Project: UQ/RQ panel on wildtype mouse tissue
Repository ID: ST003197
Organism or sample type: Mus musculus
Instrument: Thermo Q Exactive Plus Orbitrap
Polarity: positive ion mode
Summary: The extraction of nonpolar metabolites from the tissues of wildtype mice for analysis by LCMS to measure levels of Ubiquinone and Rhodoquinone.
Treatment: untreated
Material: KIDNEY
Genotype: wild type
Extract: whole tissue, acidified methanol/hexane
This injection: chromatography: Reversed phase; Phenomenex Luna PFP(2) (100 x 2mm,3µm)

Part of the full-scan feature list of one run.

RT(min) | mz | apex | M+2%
5.46 | 605.547 | 5.9e4 | -
5.47 | 617.590 | 1.9e5 | -
5.47 | 854.720 | 1.6e5 | -
5.47 | 829.716 | 1.4e5 | -
5.47 | 828.701 | 1.0e5 | -
5.47 | 755.612 | 8.9e4 | -
5.47 | 802.698 | 8.2e4 | -
5.47 | 928.747 | 6.4e4 | -
5.47 | 978.717 | 6.1e4 | -
5.48 | 836.743 | 1.7e5 | -
5.48 | 608.634 | 1.6e5 | 12
5.48 | 930.801 | 9.3e4 | -
5.48 | 740.617 | 6.4e4 | -
5.48 | 647.502 | 6.1e4 | -
5.49 | 942.794 | 1.7e5 | -
5.49 | 887.656 | 1.7e5 | -
5.49 | 838.767 | 1.3e5 | -
5.49 | 953.718 | 1.0e5 | -
5.50 | 941.755 | 2.5e5 | -
5.50 | 904.780 | 1.3e5 | -
5.50 | 753.560 | 9.1e4 | -
5.50 | 973.775 | 7.3e4 | -
5.50 | 608.506 | 5.9e4 | -
5.52 | 699.599 | 1.4e5 | -
5.52 | 861.635 | 1.2e5 | -
5.52 | 739.508 | 6.9e4 | -
5.52 | 745.560 | 5.9e4 | -
5.53 | 722.597 | 1.8e5 | -
5.54 | 880.727 | 1.5e5 | -
5.54 | 932.759 | 1.4e5 | -
5.55 | 905.728 | 1.8e5 | -
5.55 | 717.428 | 8.1e4 | 29
5.56 | 645.489 | 1.1e5 | -
5.56 | 713.546 | 9.0e4 | -
5.56 | 824.086 | 8.0e4 | -
5.56 | 603.441 | 7.7e4 | -
5.56 | 659.505 | 6.6e4 | -
5.56 | 672.524 | 5.9e4 | -
5.56 | 801.666 | 5.9e4 | -
5.57 | 855.712 | 2.2e5 | -
5.57 | 898.563 | 1.2e5 | -
5.57 | 620.438 | 8.5e4 | -
5.57 | 602.524 | 8.1e4 | -
5.57 | 888.519 | 6.4e4 | 53
5.59 | 634.454 | 8.3e4 | -
5.59 | 991.710 | 6.2e4 | -
5.60 | 877.728 | 1.9e5 | -
5.60 | 957.659 | 1.3e5 | 56
5.60 | 852.743 | 6.1e4 | -
5.61 | 811.618 | 2.5e5 | -
5.61 | 970.777 | 1.5e5 | -
5.61 | 825.703 | 9.0e4 | -
5.62 | 851.717 | 1.1e5 | -
5.62 | 831.744 | 6.3e4 | -
5.63 | 943.726 | 1.9e5 | -
5.63 | 969.736 | 1.1e5 | -
5.63 | 880.738 | 9.4e4 | -
5.64 | 785.604 | 2.7e5 | -
5.64 | 808.588 | 1.5e5 | -
5.64 | 965.706 | 1.1e5 | -
5.64 | 860.723 | 7.8e4 | -
5.64 | 955.717 | 6.0e4 | -
5.65 | 738.659 | 1.5e5 | 20
5.66 | 744.632 | 1.4e5 | -
5.66 | 759.592 | 7.8e4 | -
5.67 | 834.727 | 9.1e4 | -
5.67 | 622.651 | 8.5e4 | -
5.67 | 932.818 | 6.5e4 | -
5.67 | 840.778 | 6.3e4 | -
5.68 | 918.829 | 2.9e5 | -
5.68 | 929.747 | 1.3e5 | -
5.68 | 936.714 | 1.2e5 | -
5.68 | 859.671 | 7.4e4 | -
5.68 | 852.637 | 7.0e4 | -
5.68 | 880.751 | 6.8e4 | -
5.69 | 930.763 | 8.6e4 | -
5.71 | 977.755 | 2.9e5 | 31
5.71 | 972.790 | 1.1e5 | -
5.72 | 909.692 | 2.8e5 | -
5.72 | 916.809 | 1.5e5 | -
5.72 | 787.630 | 8.6e4 | -
5.72 | 697.649 | 6.8e4 | 21
5.73 | 769.558 | 1.3e5 | -
5.73 | 903.725 | 1.2e5 | -
5.73 | 931.664 | 5.9e4 | -
5.75 | 891.784 | 2.0e5 | -
5.75 | 840.765 | 6.2e4 | -
5.77 | 882.749 | 1.6e5 | -
5.77 | 865.767 | 1.5e5 | -
5.77 | 610.518 | 5.7e4 | -
5.78 | 864.780 | 2.8e5 | -
5.78 | 933.747 | 1.6e5 | -
5.79 | 809.671 | 1.6e5 | -
5.79 | 841.676 | 6.2e4 | -
5.80 | 856.741 | 2.9e5 | 27
5.80 | 877.675 | 1.8e5 | -
5.80 | 783.653 | 1.3e5 | -
5.80 | 828.550 | 6.6e4 | -
5.80 | 778.692 | 5.9e4 | 27
5.81 | 682.492 | 1.0e5 | -
